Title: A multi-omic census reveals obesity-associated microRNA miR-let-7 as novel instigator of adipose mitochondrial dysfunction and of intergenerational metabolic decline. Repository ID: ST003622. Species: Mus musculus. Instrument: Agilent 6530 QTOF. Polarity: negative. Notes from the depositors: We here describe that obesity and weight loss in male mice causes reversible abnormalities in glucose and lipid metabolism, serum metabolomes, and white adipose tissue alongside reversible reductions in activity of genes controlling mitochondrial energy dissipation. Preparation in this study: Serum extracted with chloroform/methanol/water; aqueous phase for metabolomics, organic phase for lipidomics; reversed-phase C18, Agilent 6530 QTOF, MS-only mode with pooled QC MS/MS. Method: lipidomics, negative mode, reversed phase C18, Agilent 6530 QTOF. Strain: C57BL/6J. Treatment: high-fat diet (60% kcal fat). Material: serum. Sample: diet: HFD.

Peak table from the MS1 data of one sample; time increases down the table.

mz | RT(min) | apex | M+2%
529.007 | 13.85 | 2.4e3 | -
389.294 | 13.85 | 1.6e3 | -
294.183 | 13.85 | 1.2e3 | -
410.318 | 13.85 | 1.4e3 | -
327.115 | 13.85 | 1.3e3 | -
359.191 | 13.85 | 1.1e3 | -
769.013 | 13.86 | 1.4e3 | -
447.015 | 13.87 | 3.2e3 | -
706.980 | 13.87 | 1.2e3 | -
498.020 | 13.87 | 1.2e3 | -
241.100 | 13.88 | 1.4e3 | -
363.991 | 13.88 | 1.3e3 | -
457.007 | 13.89 | 1.3e3 | -
478.996 | 13.90 | 1.1e3 | -
394.979 | 13.90 | 1.2e3 | -
769.007 | 13.91 | 1.7e3 | -
422.130 | 13.91 | 1.6e3 | -
486.993 | 13.91 | 1.4e3 | -
146.973 | 13.91 | 1.2e3 | -
270.097 | 13.91 | 1.2e3 | -
560.995 | 13.92 | 1.3e3 | -
382.136 | 13.92 | 1.3e3 | -
422.137 | 13.92 | 1.2e3 | -
422.993 | 13.92 | 1.2e3 | -
225.029 | 13.93 | 2.4e3 | -
594.982 | 13.93 | 1.2e3 | -
611.011 | 13.94 | 2.5e3 | -
875.016 | 13.94 | 1.2e3 | -
384.178 | 13.94 | 1.2e3 | -
261.140 | 13.94 | 1.2e3 | -
209.008 | 13.95 | 1.7e3 | -
155.035 | 13.95 | 1.6e3 | -
289.023 | 13.95 | 1.3e3 | -
1080.988 | 13.95 | 1.3e3 | -
174.009 | 13.95 | 1.1e3 | -
151.002 | 13.95 | 1.5e3 | -
308.003 | 13.96 | 2.2e3 | -
827.029 | 13.96 | 1.3e3 | -
101.005 | 13.97 | 2.5e3 | -
217.126 | 13.97 | 1.5e3 | -
465.020 | 13.97 | 1.3e3 | -
423.119 | 13.97 | 1.2e3 | -
142.119 | 13.99 | 1.4e3 | -
356.969 | 13.99 | 1.3e3 | -
793.017 | 13.99 | 1.2e3 | -
806.992 | 13.99 | 1.4e3 | -
390.006 | 14.00 | 3.5e3 | -
529.008 | 14.00 | 2.2e3 | -
531.018 | 14.01 | 1.6e3 | -
202.036 | 14.01 | 1.2e3 | -
584.956 | 14.01 | 1.1e3 | -
309.178 | 14.03 | 1.4e3 | -
520.968 | 14.04 | 2.1e3 | -
370.019 | 14.04 | 1.1e3 | -
256.240 | 14.04 | 1.8e3 | -
285.035 | 14.04 | 1.1e3 | -
676.994 | 14.05 | 1.2e3 | -
547.019 | 14.05 | 1.1e3 | -
101.001 | 14.06 | 2.2e3 | -
198.045 | 14.06 | 1.2e3 | -
457.007 | 14.07 | 1.4e3 | -
1094.984 | 14.07 | 1.1e3 | -
212.103 | 14.08 | 1.3e3 | -
370.012 | 14.09 | 1.5e3 | -
241.099 | 14.09 | 1.4e3 | -
1265.011 | 14.09 | 1.2e3 | -
303.006 | 14.09 | 1.1e3 | -
456.031 | 14.09 | 1.1e3 | -
289.022 | 14.10 | 1.4e3 | -
1038.026 | 14.10 | 1.2e3 | -
463.191 | 14.10 | 1.2e3 | -
179.063 | 14.11 | 1.4e3 | -
851.004 | 14.11 | 1.3e3 | -
827.032 | 14.11 | 1.2e3 | -
551.219 | 14.12 | 2.9e3 | -
800.022 | 14.12 | 1.5e3 | -
198.047 | 14.12 | 1.4e3 | -
382.141 | 14.12 | 1.2e3 | -
146.972 | 14.12 | 1.2e3 | -
448.038 | 14.12 | 1.2e3 | -
101.021 | 14.13 | 2.0e3 | -
881.036 | 14.13 | 1.5e3 | -
478.995 | 14.13 | 1.3e3 | -
793.019 | 14.13 | 1.1e3 | -
520.959 | 14.14 | 1.4e3 | -
446.984 | 14.15 | 3.3e3 | -
447.034 | 14.15 | 3.0e3 | -
438.969 | 14.15 | 1.6e3 | -
422.134 | 14.15 | 1.4e3 | -
308.004 | 14.16 | 2.4e3 | -
289.026 | 14.16 | 1.5e3 | -
226.985 | 14.16 | 1.4e3 | -
181.069 | 14.18 | 1.3e3 | -
353.214 | 14.18 | 1.2e3 | -
449.030 | 14.19 | 1.4e3 | -
896.996 | 14.19 | 1.3e3 | -
352.213 | 14.19 | 1.3e3 | -
367.034 | 14.19 | 1.2e3 | -
299.151 | 14.19 | 1.1e3 | -
282.979 | 14.19 | 2.5e3 | -
